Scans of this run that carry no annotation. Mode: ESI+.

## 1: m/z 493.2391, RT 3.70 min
201.1593[4]
221.1573[4]
247.1075[4]
285.0657[6]
287.1068[5]
315.1556[4]
319.1472[4]
373.2344[4]
375.2233[4]
379.1883[4]
392.1681[4]
433.2332[5]
450.4388[4]
457.2654[5]
473.2410[4]
491.2658[11]
491.2970[17]
493.2388[100]

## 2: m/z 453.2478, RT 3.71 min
81.0650[5]
99.9813[5]
105.0295[5]
121.0959[12]
163.0714[5]
194.0897[5]
203.0919[5]
224.0854[5]
227.1516[5]
263.0844[5]
320.2266[6]
368.1416[5]
393.2076[5]
421.1350[5]
450.2116[7]
451.2625[47]
451.3206[7]
453.2468[100]

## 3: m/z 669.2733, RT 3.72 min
191.0543[2]
227.1419[3]
247.1361[2]
337.1036[44]
337.2001[4]
338.1088[8]
353.0994[40]
354.1019[7]
429.1966[3]
489.2027[4]
490.2124[3]
549.2298[5]
609.2522[19]
610.2534[8]
666.3967[2]
667.3174[6]
667.3673[5]
669.2740[100]

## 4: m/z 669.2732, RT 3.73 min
227.1439[6]
337.1082[16]
338.1019[7]
353.0997[12]
354.1112[3]
355.1293[3]
471.1932[3]
490.2068[3]
513.3191[3]
549.2314[10]
550.2355[7]
609.2590[21]
610.2548[7]
657.9275[3]
665.4533[3]
666.3313[3]
667.3613[7]
669.2756[100]

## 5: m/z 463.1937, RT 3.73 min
123.0396[6]
135.1107[6]
209.1555[6]
213.0376[6]
248.1301[6]
279.1592[7]
290.1703[8]
323.1630[5]
335.1496[7]
425.2406[6]
425.2970[6]
443.2719[7]
460.2442[6]
461.1667[6]
461.2549[18]
461.2835[18]
461.3446[7]
463.1935[100]

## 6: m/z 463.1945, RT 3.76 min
125.0923[2]
133.0673[2]
151.0733[2]
155.1039[3]
177.0095[2]
183.1173[2]
233.1690[2]
235.0901[2]
249.1888[2]
289.1576[2]
311.2454[2]
347.1105[5]
347.1884[3]
403.7722[2]
460.2342[3]
461.2241[3]
461.2851[12]
463.1942[100]

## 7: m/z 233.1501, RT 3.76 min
130.9998[41]
150.9296[29]
156.0450[27]
163.0141[24]
175.1086[35]
191.0375[40]
198.0104[25]
207.0173[39]
223.1157[28]
229.0959[32]
233.1537[100]

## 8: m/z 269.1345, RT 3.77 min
99.0702[9]
105.0280[7]
131.0811[11]
135.1139[7]
162.1111[7]
167.1002[9]
173.0498[7]
184.0610[8]
204.0380[7]
205.1984[9]
213.0635[8]
216.0594[6]
223.1239[8]
232.1078[8]
260.1534[8]
261.1585[6]
267.1668[7]
269.1356[100]

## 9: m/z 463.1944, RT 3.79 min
151.1139[4]
218.0901[3]
243.1121[3]
256.1160[3]
277.1748[4]
309.1532[3]
321.1231[3]
347.1043[4]
350.1651[5]
363.0508[3]
397.1312[3]
460.2383[4]
460.2762[4]
461.2240[7]
461.2515[6]
461.2812[7]
461.3378[3]
463.1922[100]

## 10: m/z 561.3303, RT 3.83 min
245.1396[10]
277.1751[12]
316.2874[15]
319.1559[10]
319.1880[29]
337.0981[15]
355.2141[11]
367.2553[11]
373.2199[21]
416.2317[10]
445.2662[17]
447.2714[14]
449.2614[10]
525.3036[13]
543.3236[26]
558.3345[20]
559.3277[71]
561.3358[100]

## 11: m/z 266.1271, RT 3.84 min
89.0166[27]
95.0794[33]
117.0103[35]
139.0719[43]
140.0004[52]
154.0002[100]
154.1153[36]
155.1064[34]
163.0068[56]
182.0339[47]
182.0766[36]
183.0373[31]
191.0382[79]
210.0652[84]
211.0702[35]
229.1892[31]
249.1613[38]
261.0587[28]

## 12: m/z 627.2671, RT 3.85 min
97.0250[7]
213.1044[8]
227.1163[7]
229.0768[9]
245.0685[7]
341.0731[7]
439.1676[11]
458.1920[8]
483.1817[7]
609.3244[9]
613.3795[8]
624.0334[100]
624.3444[13]
625.0330[27]
625.2491[24]
625.3347[23]
625.3751[15]
627.2681[69]

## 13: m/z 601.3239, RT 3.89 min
117.0875[5]
123.0749[6]
171.0975[4]
227.1257[14]
261.1068[4]
337.1064[7]
365.1231[4]
366.1360[4]
397.2157[8]
409.2159[6]
410.2354[7]
413.2114[11]
415.2340[8]
583.3102[23]
584.3122[7]
597.3295[8]
598.3301[100]
599.3295[28]

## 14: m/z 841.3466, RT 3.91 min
279.1795[2]
339.1985[3]
387.0856[2]
518.2127[2]
549.2625[1]
601.2516[2]
601.2789[2]
620.1399[2]
661.2982[3]
662.2958[2]
721.2998[9]
722.2792[2]
741.2845[2]
781.3250[18]
782.3333[4]
783.3508[3]
839.3167[2]
841.3455[100]

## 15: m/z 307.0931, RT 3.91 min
171.0955[6]
180.0634[4]
195.1022[4]
218.1087[4]
227.0518[4]
230.1198[6]
245.0001[5]
245.0741[13]
256.1156[4]
263.0731[14]
264.0838[6]
269.1023[4]
269.1356[4]
289.1795[4]
295.0761[4]
300.0832[5]
305.1732[9]
307.0901[100]

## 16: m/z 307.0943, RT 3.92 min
166.0857[6]
175.1029[6]
183.1751[5]
185.0880[5]
194.9713[7]
221.1079[6]
227.0601[5]
238.1033[5]
245.0672[10]
247.1087[5]
263.0796[9]
280.2239[5]
281.0885[7]
287.1365[5]
296.1177[6]
305.1730[13]
305.3116[5]
307.0937[100]

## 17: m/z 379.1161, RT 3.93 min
109.0996[8]
110.0395[9]
123.0762[7]
147.1131[8]
165.0856[7]
235.1272[8]
242.1180[8]
248.1355[9]
291.1516[8]
333.1182[12]
333.2298[10]
343.1687[8]
361.0962[8]
363.2192[11]
376.9752[8]
377.1945[21]
377.2292[29]
379.1143[100]

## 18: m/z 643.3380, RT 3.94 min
213.1100[6]
227.1258[17]
245.0674[10]
263.0797[5]
305.2121[4]
333.2040[6]
365.1289[4]
401.2225[4]
415.1611[5]
453.1774[27]
454.1804[5]
455.2177[5]
471.1880[11]
472.1884[6]
607.3599[5]
640.3387[6]
641.2838[100]
641.3555[11]

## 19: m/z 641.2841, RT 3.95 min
153.0896[5]
227.0578[4]
227.1262[11]
245.0703[16]
246.0708[4]
263.0784[6]
279.0677[4]
326.1550[4]
349.1992[4]
377.1880[4]
397.1545[4]
415.1650[6]
453.1794[43]
455.1849[6]
471.1934[14]
638.3200[6]
639.3295[11]
641.2851[100]

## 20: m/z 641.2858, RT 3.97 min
207.1027[7]
225.1039[8]
227.1256[12]
229.1354[7]
337.1144[14]
353.2102[10]
361.1354[7]
381.2078[7]
415.1667[7]
453.1777[29]
471.1872[9]
471.2530[7]
526.0982[7]
533.6991[8]
603.1048[8]
638.3054[9]
639.3612[24]
641.2845[100]

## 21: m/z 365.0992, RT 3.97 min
157.0240[7]
157.0813[4]
173.1129[5]
180.9955[5]
208.1327[4]
221.0317[5]
224.2043[5]
248.1705[5]
253.1359[7]
256.1117[4]
257.1017[4]
261.1726[5]
267.1815[4]
331.0755[5]
338.0424[5]
363.2068[18]
363.2372[8]
365.1021[100]

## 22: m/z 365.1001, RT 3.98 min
134.9833[12]
135.1152[11]
153.0947[13]
170.0238[13]
180.9872[25]
185.0922[12]
191.1103[13]
199.0042[20]
199.0450[14]
200.1344[11]
203.0536[11]
209.1042[12]
211.0941[15]
237.0503[24]
237.1955[15]
306.1628[12]
363.1878[27]
365.0951[100]

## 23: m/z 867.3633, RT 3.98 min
184.0720[5]
228.1353[5]
365.2216[5]
437.1891[11]
442.1733[6]
445.2549[7]
453.2242[6]
463.2329[5]
505.1460[5]
507.2342[5]
545.1160[5]
551.2744[8]
609.7045[5]
747.3036[15]
807.3285[15]
808.3403[8]
864.4480[6]
867.3615[100]

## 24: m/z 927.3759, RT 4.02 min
365.2102[2]
403.2578[1]
567.2534[2]
627.3091[1]
687.2898[2]
749.3304[2]
805.9899[1]
807.3412[5]
808.3489[2]
822.4281[1]
826.4800[1]
867.3591[13]
868.3574[5]
869.3474[2]
869.3986[1]
901.8805[1]
923.5403[2]
927.3818[100]

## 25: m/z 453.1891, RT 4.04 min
79.0502[7]
93.0641[7]
149.0988[10]
153.0606[8]
176.1466[9]
210.1697[11]
225.1113[12]
227.0797[7]
277.2163[13]
328.1522[8]
336.1492[7]
373.2912[10]
401.3061[7]
404.9839[11]
433.2653[7]
451.2343[8]
451.2878[17]
453.1865[100]

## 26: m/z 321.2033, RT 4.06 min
133.0647[48]
151.0706[48]
160.0461[31]
171.0759[37]
171.1179[35]
177.1012[33]
185.0965[44]
197.0058[31]
211.0977[29]
225.1059[31]
244.1430[27]
262.0959[32]
267.1017[42]
277.1315[31]
291.1353[33]
301.2201[100]
302.2283[58]
319.1923[56]

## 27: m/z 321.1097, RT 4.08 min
83.0434[9]
89.0170[16]
113.0875[9]
145.0861[17]
151.0724[18]
177.0856[9]
199.1184[10]
201.0926[10]
223.0739[9]
231.1063[12]
235.1087[10]
245.1468[8]
259.1710[11]
269.1208[10]
284.1286[8]
291.2365[10]
319.1758[13]
321.1113[100]

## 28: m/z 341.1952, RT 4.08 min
99.0785[5]
105.0306[20]
125.0915[6]
137.0945[9]
137.1142[5]
153.0923[6]
163.0728[25]
168.1376[7]
244.1299[6]
259.1623[10]
265.1806[6]
305.2527[8]
315.1260[6]
325.1968[8]
339.1086[22]
339.1778[9]
339.2474[31]
341.1931[100]

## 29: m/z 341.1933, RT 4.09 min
107.0833[14]
125.0933[9]
153.9523[7]
163.0719[40]
163.0944[8]
189.0071[7]
205.1216[10]
208.0649[8]
233.2419[12]
277.2126[8]
294.0901[8]
321.1736[8]
325.1964[19]
325.2338[10]
339.1110[29]
339.1526[13]
339.2524[23]
341.1942[100]

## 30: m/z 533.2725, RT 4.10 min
148.9936[10]
189.1289[11]
193.1636[9]
221.1187[12]
244.0719[9]
275.1281[14]
317.1224[9]
334.2228[11]
339.0634[13]
359.1480[10]
366.0638[9]
423.2111[9]
435.4051[10]
530.2962[21]
530.3442[17]
531.2647[15]
531.2953[31]
531.3629[100]

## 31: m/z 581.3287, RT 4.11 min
149.1293[11]
155.1137[11]
189.1158[11]
223.1412[11]
245.1226[11]
311.1227[32]
329.1339[10]
363.1106[10]
363.2107[10]
364.2122[16]
413.2199[14]
414.2551[10]
437.2538[10]
463.2538[11]
577.3674[9]
578.3373[27]
579.3542[100]
581.3278[96]

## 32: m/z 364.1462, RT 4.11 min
83.0793[65]
100.9379[68]
123.0381[59]
128.1184[76]
149.0638[89]
167.0680[65]
167.1029[59]
229.9550[100]
233.0920[78]
237.1531[68]
282.1349[100]
307.2643[87]
340.0249[81]
341.1168[73]
344.2513[62]
345.2498[62]
359.1449[97]
362.2377[97]

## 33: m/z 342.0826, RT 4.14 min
105.0288[72]
106.0341[5]
149.0570[100]
150.0610[8]
163.0733[5]
182.9729[6]
212.9807[5]
220.9869[6]
238.9986[20]
265.0137[13]
267.0159[5]
281.0316[8]
283.0255[74]
284.0290[17]
285.0284[13]
340.1145[4]
342.0797[12]

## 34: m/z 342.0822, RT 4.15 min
105.0294[100]
106.0353[4]
149.0570[92]
150.0602[10]
163.0724[6]
182.9687[3]
200.9842[4]
212.9831[5]
220.9896[4]
238.9993[18]
265.0114[18]
267.0141[5]
281.0316[5]
283.0255[83]
284.0301[10]
285.0265[15]
340.1179[4]
342.0818[15]

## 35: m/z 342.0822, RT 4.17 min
105.0291[100]
106.0341[4]
149.0566[82]
150.0597[11]
163.0728[5]
200.9844[3]
212.9822[5]
220.9869[5]
238.9993[18]
265.0141[15]
266.0157[4]
267.0152[6]
281.0316[6]
283.0255[86]
284.0285[7]
285.0262[19]
340.1147[8]
342.0850[14]

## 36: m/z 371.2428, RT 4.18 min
97.0960[8]
105.0304[7]
109.0958[8]
111.0749[8]
125.0924[14]
127.1091[27]
135.0701[8]
135.0917[9]
149.0568[31]
189.1060[15]
227.0526[8]
227.1271[17]
227.1858[7]
258.1077[6]
263.0682[7]
286.0927[6]
286.1211[9]
371.2430[100]

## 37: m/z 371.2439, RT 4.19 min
83.0813[8]
125.0928[24]
127.1084[13]
147.1140[10]
149.0542[20]
153.0902[15]
161.0968[9]
162.1288[8]
189.1033[18]
204.0453[9]
208.1435[9]
299.1152[9]
301.0939[10]
325.2122[9]
327.1424[9]
369.2663[11]
369.3840[9]
371.2436[100]

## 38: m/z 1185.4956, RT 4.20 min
209.1291[1]
234.1190[1]
288.1472[1]
527.2869[1]
563.3035[1]
728.5562[2]
766.3710[2]
819.7360[1]
877.2477[1]
946.4034[2]
997.0995[1]
1005.4541[3]
1006.4277[2]
1065.4308[3]
1066.4463[3]
1125.4758[4]
1126.4625[4]
1185.4928[100]

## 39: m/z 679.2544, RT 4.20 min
149.0545[3]
337.1056[58]
338.1107[11]
363.1273[7]
363.1993[3]
365.1349[100]
365.2303[7]
365.2625[3]
366.1389[31]
367.1452[6]
491.1983[4]
525.3651[3]
677.3439[5]
677.4474[7]

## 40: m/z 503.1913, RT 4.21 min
105.0280[4]
149.0571[100]
150.0592[9]
193.0843[18]
201.1627[3]
293.1007[6]
337.1266[12]
501.2896[5]
501.3369[3]

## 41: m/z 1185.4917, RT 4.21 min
263.1422[1]
345.1862[2]
695.0704[1]
757.8464[1]
770.1585[1]
776.9154[1]
934.9318[1]
946.4291[1]
1005.4354[3]
1006.4122[1]
1065.4071[1]
1065.4633[2]
1066.4717[2]
1066.5345[1]
1125.4709[6]
1126.4786[6]
1128.1042[1]
1185.4955[100]

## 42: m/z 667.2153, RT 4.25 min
337.1037[100]
338.1088[24]
339.1145[4]
353.0991[11]
665.3430[4]

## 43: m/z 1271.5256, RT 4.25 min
893.6493[1]
971.4269[1]
1032.4537[2]
1091.4740[2]
1092.4572[1]
1093.4503[1]
1151.4050[1]
1151.4742[4]
1152.4843[3]
1152.5385[1]
1153.4835[1]
1211.5103[6]
1211.5962[2]
1212.5123[3]
1213.5094[2]
1258.3668[1]
1268.5297[2]
1271.5265[100]

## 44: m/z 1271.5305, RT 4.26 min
355.2085[1]
472.1916[1]
566.2780[1]
590.3202[1]
873.8366[1]
937.2025[1]
971.4206[1]
1032.4573[2]
1091.4799[2]
1092.4589[2]
1092.5156[1]
1151.4899[4]
1152.4935[2]
1211.5100[6]
1212.5066[3]
1213.4872[1]
1269.4868[1]
1271.5309[100]

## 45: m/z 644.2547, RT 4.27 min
166.0940[14]
167.1033[15]
284.1260[17]
333.2087[16]
337.1058[100]
338.1060[27]
374.1622[18]
389.1911[14]
403.2378[21]
404.1670[31]
413.2174[12]
430.2496[16]
434.1763[17]
443.2264[15]
453.2881[17]
584.7388[19]
614.7364[13]
644.2614[33]

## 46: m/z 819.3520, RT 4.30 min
115.0761[6]
215.1595[6]
221.1160[8]
242.2151[6]
295.0865[6]
381.1965[8]
493.2752[6]
502.1893[8]
571.3140[6]
577.2825[7]
579.2762[6]
699.2889[7]
747.8345[6]
759.3334[38]
760.3396[10]
815.3557[6]
817.4553[10]
819.3526[100]

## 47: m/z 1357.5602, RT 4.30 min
179.0630[2]
473.1755[1]
605.3704[1]
622.0710[1]
724.3575[1]
736.3801[1]
817.3678[1]
890.5551[2]
1042.3260[1]
1177.5162[2]
1179.4825[1]
1216.8849[2]
1237.5308[2]
1297.5326[6]
1298.5458[6]
1299.5571[2]
1355.5244[1]
1357.5651[100]

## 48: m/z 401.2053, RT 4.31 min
102.0941[3]
127.1067[4]
141.0199[3]
151.9793[3]
161.0589[4]
163.0679[4]
257.0728[3]
289.0077[3]
289.0776[2]
305.1871[2]
311.1878[5]
316.1577[3]
345.1393[14]
346.1485[3]
346.9955[3]
377.0095[5]
399.3066[3]
401.2052[100]

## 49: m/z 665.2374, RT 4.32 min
337.1050[70]
338.1085[20]
351.1206[100]
352.1230[21]
353.1234[3]

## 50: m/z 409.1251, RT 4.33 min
113.0928[3]
118.0452[4]
133.0975[3]
139.1078[3]
161.0612[4]
163.0647[3]
243.0331[3]
332.0472[5]
341.1349[3]
351.1589[4]
352.1293[5]
358.6740[3]
374.3157[4]
383.2030[3]
387.1877[5]
407.1420[11]
407.2649[6]
409.1225[100]

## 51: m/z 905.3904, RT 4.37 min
117.0932[11]
163.0740[11]
171.0965[10]
261.1082[12]
337.1024[15]
413.6767[11]
445.1742[16]
579.3475[13]
616.2823[10]
628.3648[11]
685.3869[10]
694.8138[10]
733.5508[11]
751.3667[11]
780.7059[12]
903.5426[12]
903.5848[13]
905.3867[100]

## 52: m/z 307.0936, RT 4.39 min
119.9554[6]
121.0999[6]
143.0890[6]
163.0693[28]
202.1279[7]
203.0930[8]
205.1567[10]
215.1058[6]
241.0862[6]
248.9970[5]
253.1386[7]
278.1704[6]
287.1839[8]
288.1499[8]
290.1566[6]
303.0631[7]
305.1589[26]
307.0967[100]

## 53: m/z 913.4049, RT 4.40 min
233.1408[14]
235.1127[11]
251.1751[10]
293.2157[12]
325.1013[15]
327.2014[13]
339.2828[12]
529.3430[10]
603.3069[10]
673.3277[11]
793.3698[11]
853.3784[24]
854.3888[11]
878.3044[10]
909.4561[12]
910.6128[26]
911.4412[11]
913.4043[100]

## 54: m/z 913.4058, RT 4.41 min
110.0461[10]
149.0954[12]
360.7113[10]
415.2154[17]
447.2706[11]
470.1102[13]
484.2333[10]
505.2896[10]
519.2888[13]
519.3452[10]
535.2896[11]
578.5510[13]
761.8484[10]
853.3359[14]
853.3824[13]
909.5941[14]
911.5728[12]
913.4043[100]

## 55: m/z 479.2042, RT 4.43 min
83.0451[5]
168.1618[5]
205.1669[4]
220.1475[4]
221.1488[4]
239.8020[4]
244.1523[4]
263.2590[4]
308.2107[4]
335.1758[5]
357.2054[5]
367.2014[4]
406.1629[7]
436.5286[4]
461.1934[4]
477.2860[12]
477.3263[14]
479.2030[100]

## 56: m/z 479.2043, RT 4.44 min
99.0396[10]
135.0809[7]
235.1178[7]
265.1684[9]
281.2194[6]
308.3015[6]
330.1559[8]
339.3245[9]
359.2402[7]
361.2139[8]
372.0870[7]
410.6985[8]
445.3622[7]
461.3016[8]
476.3641[7]
477.2808[12]
477.3119[9]
479.2029[100]

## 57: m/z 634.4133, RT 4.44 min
89.0559[8]
154.0840[37]
172.0951[11]
286.1848[8]
365.1358[89]
366.1353[18]
424.3363[9]
436.3466[14]
437.3499[7]
454.2687[10]
454.3563[100]
455.3586[40]
456.3677[8]
472.3603[12]
616.4057[24]
617.4077[9]
631.3365[17]
632.3673[9]

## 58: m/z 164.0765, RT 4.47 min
105.0287[100]
106.0321[11]
164.0763[64]

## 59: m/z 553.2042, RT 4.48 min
124.0806[2]
133.0843[3]
149.0571[40]
150.0596[2]
177.1085[2]
193.0843[8]
225.1271[2]
275.1515[2]
331.1717[2]
333.0904[2]
386.2110[2]
494.2834[2]
550.3429[3]
550.3807[2]
550.6509[3]
551.3214[14]
551.5674[5]
553.2043[100]

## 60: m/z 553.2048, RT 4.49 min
87.0405[2]
149.0578[5]
166.0910[2]
210.1171[1]
212.1338[1]
243.1531[1]
333.0958[5]
333.7135[1]
334.0934[4]
518.8429[1]
550.0673[1]
550.3226[4]
550.3807[2]
550.6422[3]
551.3207[17]
551.5626[8]
551.6575[8]
553.2041[100]

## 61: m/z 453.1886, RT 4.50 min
111.0740[2]
127.0681[2]
145.1195[2]
150.0619[2]
170.0627[2]
249.0515[2]
283.1667[2]
304.1824[3]
317.1720[3]
317.2004[2]
331.2004[2]
397.3226[3]
438.2248[3]
450.2827[2]
451.2630[3]
451.2878[3]
451.3219[3]
453.1893[100]

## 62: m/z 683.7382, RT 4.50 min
89.0549[6]
133.0829[11]
147.0793[3]
177.1089[6]
204.1050[3]
221.1351[3]
333.2221[3]
337.1021[12]
338.1094[13]
365.1321[5]
366.1454[15]
407.1982[3]
680.4639[4]
681.3874[7]
681.4656[6]
681.7405[11]
682.0873[6]
683.7357[100]

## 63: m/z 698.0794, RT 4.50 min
89.0571[4]
133.0847[7]
155.0999[3]
166.0895[3]
177.1081[10]
188.1038[7]
199.0927[4]
247.2029[3]
337.1020[5]
381.2642[3]
639.3589[4]
660.3835[4]
694.4064[4]
694.7427[3]
695.3874[4]
696.0750[4]
696.4163[23]
698.0754[100]

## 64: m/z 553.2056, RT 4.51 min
102.0635[1]
133.0826[2]
149.0555[1]
163.0909[1]
166.0889[1]
232.1301[1]
333.0945[5]
334.0934[1]
431.1640[3]
549.8058[2]
550.3302[2]
550.5626[1]
550.6286[1]
550.8431[1]
551.3210[15]
551.5656[2]
551.6541[9]
553.2048[100]

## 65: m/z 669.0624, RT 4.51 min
85.0953[2]
89.0542[4]
133.0833[5]
144.0742[2]
166.0866[4]
177.1067[3]
210.1184[2]
243.1508[2]
311.2051[2]
333.2163[2]
365.1363[3]
366.1404[2]
437.2315[2]
661.3875[3]
666.7247[7]
667.0599[7]
667.4024[10]
669.0608[100]

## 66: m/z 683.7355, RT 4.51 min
89.0541[6]
133.0830[5]
144.0773[4]
177.1055[4]
188.1016[4]
232.1282[3]
337.1058[13]
338.1074[17]
339.1143[3]
365.1373[26]
366.1390[26]
367.1425[5]
680.3513[3]
680.4663[6]
681.3943[11]
681.7411[15]
682.0776[8]
683.7324[100]

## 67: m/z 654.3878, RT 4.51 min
89.0539[4]
133.0817[6]
155.0968[2]
166.0870[5]
177.1099[4]
221.1377[2]
247.2031[3]
291.2325[3]
301.8478[2]
337.1001[5]
353.1760[5]
354.1780[2]
365.1358[3]
495.2468[2]
652.0411[5]
652.3943[9]
652.7181[10]
654.3839[100]

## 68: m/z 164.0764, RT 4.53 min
105.0291[100]
106.0318[11]
164.0772[39]

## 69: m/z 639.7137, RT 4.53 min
89.0543[9]
133.0821[11]
144.0744[6]
146.0936[4]
163.0742[7]
165.0891[5]
166.0882[8]
168.1065[3]
177.1119[10]
188.1017[4]
247.2037[3]
289.1893[4]
365.1362[3]
636.4387[8]
637.3690[16]
637.7075[22]
638.0359[17]
639.7092[100]

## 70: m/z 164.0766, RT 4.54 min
105.0290[100]
106.0329[9]
164.0761[30]

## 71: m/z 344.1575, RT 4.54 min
105.0293[15]
163.0730[100]
164.0765[10]

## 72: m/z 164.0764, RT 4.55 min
105.0292[100]
106.0323[10]
164.0767[31]

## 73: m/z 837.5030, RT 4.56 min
87.0389[1]
89.0541[1]
124.0752[1]
133.0826[4]
155.0935[1]
166.0901[1]
177.1108[3]
188.1010[1]
199.1218[1]
221.1378[1]
247.2107[1]
265.1652[1]
291.2354[2]
292.2367[1]
834.4901[6]
835.0110[8]
835.5200[8]
837.5007[100]

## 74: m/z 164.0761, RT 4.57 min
105.0291[100]
106.0329[14]
164.0767[33]

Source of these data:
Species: Homo sapiens
Acquired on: maXis
Study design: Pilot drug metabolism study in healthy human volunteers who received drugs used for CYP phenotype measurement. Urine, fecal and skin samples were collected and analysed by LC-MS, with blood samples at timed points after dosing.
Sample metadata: material: skin; clinical group: healthy
Project: DrugMetabolism
Keywords: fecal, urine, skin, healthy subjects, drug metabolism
